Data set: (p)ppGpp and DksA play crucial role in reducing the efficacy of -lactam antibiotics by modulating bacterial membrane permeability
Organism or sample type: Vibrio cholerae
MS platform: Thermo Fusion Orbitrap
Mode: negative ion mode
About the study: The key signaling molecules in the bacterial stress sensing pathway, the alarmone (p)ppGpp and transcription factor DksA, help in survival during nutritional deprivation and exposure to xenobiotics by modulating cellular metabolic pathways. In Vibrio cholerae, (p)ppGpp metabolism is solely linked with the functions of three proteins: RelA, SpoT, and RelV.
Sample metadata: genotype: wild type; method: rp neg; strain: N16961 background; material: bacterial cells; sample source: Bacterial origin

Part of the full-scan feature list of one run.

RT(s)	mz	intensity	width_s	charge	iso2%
302	317.0067	2.5e3	21	-	-
304	90.7729	9.4e3	37	-	-
304	91.2350	8.9e3	23	-	-
304	368.8898	7.0e3	48	-	-
304	524.6266	6.3e3	39	-	-
304	208.9364	5.8e3	12	-	-
304	350.9284	5.6e3	7	-	-
304	377.0056	3.9e3	18	-	-
306	454.0319	1.0e4	7	-	-
306	185.1183	3.4e3	9	-	-
306	189.8706	3.1e3	14	-	-
307	162.9398	3.9e3	30	-	-
307	392.8684	3.9e3	62	-	-
309	306.9377	2.2e4	195	-	-
309	323.0888	1.9e4	9	-	-
309	244.9855	3.6e3	11	-	-
309	111.0086	3.3e3	48	-	-
309	227.9668	3.3e3	23	-	-
311	394.0618	2.9e4	5	-	-
311	310.0816	2.3e4	5	-	-
311	136.8630	9.9e3	9	-	-
311	210.9497	9.5e3	152	-	-
311	409.0073	5.6e3	19	-	-
311	177.0405	5.5e3	57	-	-
311	135.0311	4.2e3	89	-	-
311	307.8961	2.8e3	14	-	-
313	128.9594	2.8e4	145	-	-
313	90.9929	1.8e4	34	-	-
313	227.1402	1.8e4	9	-	-
313	123.0279	4.0e3	75	-	-
313	159.9818	3.6e3	34	-	-
313	257.9586	3.6e3	27	-	-
313	184.9504	3.5e3	11	-	-
313	222.9503	3.2e3	25	-	-
315	181.0717	4.1e3	28	-	-
315	197.8522	3.9e3	30	-	-
315	98.9557	3.4e3	11	-	-
315	385.8738	2.4e3	19	-	-
316	728.2288	2.8e4	7	1	-
316	300.1930	1.7e4	5	-	-
316	229.9374	4.4e3	23	-	-
316	149.0030	3.7e3	27	-	-
316	256.9207	3.4e3	27	-	-
316	169.0505	3.1e3	44	-	-
316	152.0352	2.8e3	23	-	-
318	329.1105	2.1e4	5	-	-
318	144.0665	1.5e4	174	-	-
318	174.8285	4.4e3	34	-	-
318	267.0100	4.1e3	90	-	-
318	147.9390	3.9e3	53	-	-
318	424.8183	3.8e3	34	-	-
318	88.9879	3.3e3	25	-	-
318	356.8308	3.1e3	18	-	-
320	187.8735	4.5e3	44	-	-
320	196.0108	4.1e3	16	-	-
320	139.0399	4.0e3	21	-	-
320	164.0352	3.2e3	16	-	-
320	125.0243	2.8e3	16	-	-
322	164.9272	2.3e4	99	-	-
322	73.0293	4.6e3	19	-	-
322	342.9478	4.1e3	34	-	-
322	201.8893	3.9e3	57	-	-
322	386.8600	3.4e3	23	-	-
322	112.0038	3.4e3	34	-	-
322	199.8995	3.4e3	14	-	-
322	262.9119	3.0e3	48	-	-
322	104.9278	2.2e3	16	-	-
323	134.0471	3.0e4	32	-	-
323	136.8630	1.2e4	9	-	-
323	191.9289	7.2e3	44	-	-
323	320.9039	3.2e3	37	-	-
323	333.8649	2.8e3	11	-	-
325	90.9954	1.4e4	50	-	-
325	403.5559	1.0e4	21	-	-
325	191.0136	4.5e3	83	-	-
325	150.9467	3.7e3	20	-	-
325	234.9118	3.0e3	25	-	-
325	192.9589	3.0e3	41	-	-
327	172.9413	4.1e3	18	-	-
327	141.0185	3.9e3	11	-	-
327	416.8471	3.9e3	16	-	-
327	173.1182	3.1e3	37	-	-
329	384.0422	6.6e3	19	-	-
329	181.9766	4.1e3	21	-	-
329	472.8340	4.0e3	37	-	-
329	324.8810	3.3e3	27	-	-
330	92.0076	1.3e4	227	-	-
330	316.1516	1.3e4	7	-	-
330	367.0520	5.0e3	14	-	-
330	150.9987	4.4e3	124	-	-
330	324.9082	4.3e3	87	-	-
330	361.8724	4.2e3	43	-	-
330	209.9491	4.0e3	52	-	-
330	198.9227	3.3e3	25	-	-
330	453.8677	3.0e3	27	-	-
330	163.8468	2.6e3	23	-	-
332	726.2128	2.3e4	5	-	-
332	177.9569	1.1e4	236	-	-
332	356.9200	4.4e3	30	-	-
332	174.8288	4.2e3	14	-	-
332	464.8789	2.9e3	18	-	-
332	186.9340	2.7e3	11	-	-
334	113.0242	1.4e4	264	-	-
334	114.9897	7.8e3	34	-	-
334	219.9516	5.8e3	117	-	-
334	188.8614	3.5e3	30	-	-
334	130.9575	3.3e3	18	-	-
334	123.0198	3.1e3	27	-	-
334	365.8889	2.8e3	16	-	-
334	118.9308	2.8e3	30	-	-
336	91.0146	1.3e4	21	-	-
336	440.8895	4.3e3	18	-	-
336	139.0035	3.3e3	23	-	-
336	155.0348	3.1e3	18	-	-
336	126.0195	2.8e3	9	-	-
338	203.8863	3.9e3	36	-	-
338	147.9700	3.4e3	14	-	-
338	134.8945	3.3e3	20	-	-
338	588.8249	3.0e3	23	-	-
338	330.8994	2.9e3	27	-	-
338	289.9344	2.9e3	16	-	-
339	90.9934	1.5e4	23	-	-
339	172.0073	1.1e4	11	-	-
339	196.0050	1.1e4	12	-	-
339	248.9221	3.8e3	25	-	-
339	352.9124	3.4e3	9	-	-
339	113.0003	3.0e3	20	-	-
339	161.8424	2.9e3	23	-	-
339	101.9336	2.9e3	23	-	-
339	236.9993	2.7e3	13	-	-
339	85.0293	2.5e3	27	-	-
341	360.1779	2.6e4	7	-	-
341	459.8844	4.3e3	53	-	-
341	263.9556	4.1e3	39	-	-
341	177.0404	4.1e3	52	-	-
341	179.0349	3.8e3	73	-	-
341	615.8442	3.3e3	14	-	-
341	204.9246	3.1e3	16	-	-
341	184.9503	2.7e3	25	-	-
341	110.0246	2.7e3	25	-	-
343	134.0471	3.2e4	18	-	-
343	104.9537	2.5e4	128	-	-
343	91.0140	2.1e4	27	-	-
343	387.1147	5.8e3	69	-	-
343	199.8050	4.3e3	14	-	-
343	304.9091	4.3e3	82	-	-
343	173.1183	3.5e3	18	-	-
343	317.9516	2.6e3	9	-	-
345	90.7736	6.3e3	18	-	-
345	181.0717	3.9e3	20	-	-
345	233.8612	3.5e3	7	-	-
345	147.9395	3.2e3	14	-	-
345	193.9518	2.8e3	18	-	-
347	146.9233	1.6e4	142	-	-
347	136.8630	1.3e4	76	-	-
347	91.2346	9.2e3	14	-	-
347	317.0067	4.0e3	18	-	-
347	387.8760	3.9e3	14	-	-
347	599.8712	3.8e3	36	-	-
347	298.8876	3.4e3	11	-	-
347	392.8687	3.3e3	18	-	-
347	374.9253	3.1e3	37	-	-
347	182.8999	3.0e3	9	-	-
347	276.9240	2.9e3	14	-	-
347	318.8714	2.8e3	20	-	-
348	298.1774	1.4e4	9	-	-
348	790.0664	1.1e4	7	-	-
348	511.8530	4.3e3	98	-	-
348	112.9711	3.0e3	21	-	-
350	116.0351	2.7e4	215	-	-
350	90.9923	1.2e4	7	-	-
350	257.9549	4.6e3	113	-	-
350	269.8452	4.1e3	87	-	-
350	262.9119	3.3e3	9	-	-
350	201.0768	3.2e3	16	-	-
350	164.9474	3.1e3	18	-	-
350	133.0141	3.0e3	13	-	-
352	197.0432	2.4e4	9	-	-
352	201.8892	5.3e3	82	-	-
352	222.9501	4.5e3	32	-	-
352	297.9009	4.5e3	27	-	-
354	90.9928	2.0e4	53	-	-
354	273.0341	7.4e3	7	-	-
354	238.9371	4.5e3	103	-	-
354	365.8837	4.2e3	28	-	-
354	233.0044	3.8e3	30	-	-
354	111.0086	3.2e3	25	-	-
354	660.8243	2.8e3	7	-	-
355	208.9365	7.9e3	51	-	-
355	367.9067	4.7e3	117	-	-
355	131.9442	4.7e3	48	-	-
355	168.9489	3.7e3	43	-	-
355	393.8940	3.5e3	76	-	-
355	215.9218	3.3e3	32	-	-
355	572.8521	3.2e3	21	-	-
355	226.9093	3.1e3	23	-	-
357	91.2349	7.1e3	25	-	-
357	184.9159	4.5e3	64	-	-
357	126.9791	3.8e3	19	-	-
357	496.8587	2.8e3	14	-	-
359	111.0198	2.6e4	380	-	-
359	578.8694	3.5e3	20	-	-
359	161.8756	3.4e3	19	-	-
361	90.9951	1.4e4	18	-	-
361	269.0669	1.3e4	9	-	-
361	537.8279	4.2e3	11	-	-
361	146.9828	3.1e3	11	-	-
361	195.8108	3.0e3	11	-	-
363	232.1191	1.5e4	7	-	-
363	196.9440	6.4e3	25	-	-
363	176.9603	5.7e3	158	-	-
363	468.8969	4.2e3	46	-	-
363	139.0399	3.3e3	12	-	-
363	540.8214	3.1e3	11	-	-
363	147.9700	3.0e3	9	-	-
363	336.8589	3.0e3	21	-	-
363	176.9521	2.9e3	12	-	-
364	139.0763	2.9e4	18	-	-
364	146.9614	1.6e4	23	-	-
364	259.1302	1.2e4	9	-	-
364	806.1319	1.2e4	7	-	-
364	270.9710	7.0e3	207	-	-
364	174.8285	4.2e3	21	-	-
364	334.9974	4.0e3	39	-	-
364	142.9750	3.9e3	60	-	-
364	469.8399	3.7e3	32	-	-
364	118.9314	3.4e3	16	-	-
364	222.9498	3.3e3	12	-	-
364	256.9207	3.3e3	27	-	-
364	159.9818	3.1e3	12	-	-
364	258.9521	2.7e3	39	-	-
366	324.9082	4.5e3	44	-	-
366	310.8577	4.1e3	27	-	-
366	410.8650	4.0e3	36	-	-
366	472.8341	3.9e3	18	-	-
366	193.0353	3.8e3	51	-	-
366	181.0717	3.3e3	23	-	-
368	114.9896	6.8e3	14	-	-
368	172.9579	4.4e3	67	-	-
368	333.8649	3.9e3	16	-	-
370	180.8996	3.2e4	333	-	-
370	588.8253	4.1e3	34	-	-
370	372.9018	4.0e3	11	-	-
370	113.0003	2.7e3	7	-	-
371	279.8667	4.0e3	19	-	-
371	374.8334	3.4e3	34	-	-
371	161.8497	3.0e3	18	-	-
371	110.9850	2.5e3	19	-	-
373	197.0431	3.2e4	9	-	-
373	91.0143	1.6e4	32	-	-
373	90.9924	1.4e4	7	-	-
373	265.0307	5.7e3	7	-	-
373	272.9806	4.0e3	35	-	-
373	250.1450	4.0e3	16	-	-
373	201.0769	3.6e3	53	-	-
373	204.9247	3.0e3	27	-	-
375	102.0195	2.6e4	227	-	-
375	460.8560	4.4e3	121	-	-
375	141.0186	3.8e3	23	-	-
375	229.9373	3.3e3	44	-	-
375	139.0035	2.8e3	18	-	-
375	88.0120	2.5e3	16	-	-
377	233.1548	9.2e3	179	-	-
377	250.8843	3.9e3	62	-	-
377	254.9898	3.8e3	43	-	-
377	299.0161	3.5e3	12	-	-
378	175.0611	3.2e4	7	-	-
378	219.8626	3.8e3	18	-	-
378	90.9522	3.2e3	12	-	-
378	159.9862	2.6e3	11	-	-
378	446.8329	2.3e3	11	-	-
380	123.0086	8.1e3	349	-	-
380	172.0978	7.0e3	12	-	-
380	107.9937	3.9e3	34	-	-
380	284.9248	3.8e3	19	-	-
380	416.8470	3.7e3	41	-	-
380	125.0242	3.5e3	78	-	-
382	453.0820	7.0e3	9	-	-
382	90.7736	6.4e3	37	-	-
382	201.9062	4.2e3	90	-	-
382	203.9367	3.9e3	32	-	-
382	240.9110	3.7e3	14	-	-
382	142.9924	3.5e3	35	-	-
382	392.8684	3.5e3	30	-	-
382	133.0141	3.3e3	23	-	-
382	473.8515	3.2e3	35	-	-
382	88.9879	3.1e3	14	-	-
384	90.9926	1.8e4	18	-	-
384	91.0121	1.3e4	58	-	-
384	91.2350	7.2e3	21	-	-
384	438.5843	5.1e3	12	-	-
384	198.9227	4.8e3	39	-	-
384	76.9878	4.5e3	190	-	-
384	162.9397	4.2e3	34	-	-
384	224.9993	3.9e3	48	-	-
384	242.9761	3.5e3	28	-	-
384	146.0458	2.7e3	12	-	-
384	453.8676	2.3e3	16	-	-
386	134.0471	3.3e4	66	-	-
386	227.0133	1.4e4	5	-	-
386	114.0195	6.5e3	11	-	-
386	417.8999	4.1e3	25	-	-
386	262.9120	3.9e3	19	-	-
386	276.9240	3.8e3	14	-	-
386	163.8394	2.9e3	19	-	-
387	159.9818	3.5e3	14	-	-
387	361.8724	3.3e3	32	-	-
389	146.9873	5.0e3	44	-	-
389	127.0011	3.5e3	23	-	-
389	130.9575	3.2e3	21	-	-
389	320.9533	2.6e3	9	-	-
389	387.8766	2.4e3	16	-	-
391	114.9897	7.8e3	23	-	-
391	195.9680	4.6e3	14	-	-
391	644.8506	3.1e3	28	-	-
391	378.8452	2.9e3	25	-	-
393	192.9934	9.3e3	158	-	-
393	349.9123	4.4e3	46	-	-
393	214.9534	4.2e3	37	-	-
393	197.8079	4.1e3	30	-	-
393	166.8331	4.0e3	57	-	-
393	498.9160	4.0e3	28	-	-
393	92.0097	3.3e3	12	-	-
393	541.8393	3.0e3	18	-	-
393	151.0399	2.6e3	12	-	-
394	112.9990	1.5e4	14	-	-
396	523.0850	2.2e4	7	-	-
396	332.1618	9.8e3	7	-	-
396	333.8650	4.0e3	57	-	-
396	229.9373	3.8e3	16	-	-
396	310.8577	3.6e3	27	-	-
398	153.0192	5.0e3	12	-	-
398	199.0976	4.8e3	66	-	-
398	304.9092	4.7e3	62	-	-
398	240.9110	3.9e3	12	-	-
398	101.9408	3.4e3	12	-	-
398	95.0249	3.2e3	11	-	-
400	101.0242	3.3e4	144	-	-
400	163.0400	2.3e4	16	-	-
400	453.0822	1.1e4	9	-	-
400	228.9029	4.7e3	98	-	-
400	123.0279	4.4e3	46	-	-
400	177.0404	3.2e3	18	-	-
400	159.9862	3.2e3	14	-	-
401	90.9928	1.9e4	32	-	-
401	112.9992	1.3e4	9	-	-
401	595.8596	4.9e3	41	-	-
401	135.0310	4.9e3	25	-	-
401	85.0293	4.3e3	14	-	-
401	147.9408	4.1e3	44	-	-
401	578.8695	3.6e3	27	-	-
401	263.9556	3.5e3	35	-	-
403	472.8340	4.9e3	44	-	-
403	342.9478	3.5e3	35	-	-
403	203.8863	3.1e3	28	-	-
403	656.8858	2.8e3	12	-	-
405	141.0556	2.9e4	25	-	-
405	159.0662	2.8e4	12	-	-
405	154.9327	5.5e3	12	-	-
405	139.0399	3.9e3	12	-	-
405	667.8586	2.8e3	21	-	-
407	343.8937	1.1e4	236	-	-
407	174.8289	4.3e3	30	-	-
407	205.0294	3.5e3	11	-	-
407	222.9500	3.5e3	16	-	-
407	205.9359	2.9e3	19	-	-
407	112.9706	2.9e3	16	-	-
409	140.9860	1.2e4	287	-	-
409	572.8522	4.3e3	25	-	-
409	225.9267	4.2e3	28	-	-
409	325.9014	4.0e3	25	-	-
409	444.8914	4.0e3	11	-	-
410	91.0138	2.3e4	23	-	-
410	90.9935	1.8e4	9	-	-
410	412.8989	4.2e3	34	-	-
410	537.8276	4.0e3	32	-	-
410	134.9878	3.3e3	16	-	-
410	76.0119	3.2e3	28	-	-
410	410.8650	3.1e3	51	-	-
410	218.9634	2.8e3	16	-	-
410	271.9296	2.7e3	16	-	-
410	147.9701	2.7e3	11	-	-
412	114.9896	7.9e3	19	-	-
412	386.8593	5.1e3	55	-	-
412	233.8612	4.6e3	64	-	-
412	468.8970	4.0e3	39	-	-
412	219.8627	3.2e3	18	-	-
412	512.8788	3.2e3	12	-	-
412	289.9344	3.1e3	14	-	-
414	90.9955	1.3e4	37	-	-
414	320.8865	1.0e4	232	-	-
414	479.8689	8.3e3	159	-	-
414	344.1830	5.8e3	14	-	-
414	198.9226	4.7e3	32	-	-
414	527.8721	4.4e3	81	-	-
414	253.0106	4.2e3	16	-	-
414	163.9413	3.4e3	25	-	-
414	195.9679	3.1e3	7	-	-
416	99.0086	1.4e4	122	-	-
416	154.0145	1.2e4	23	-	-
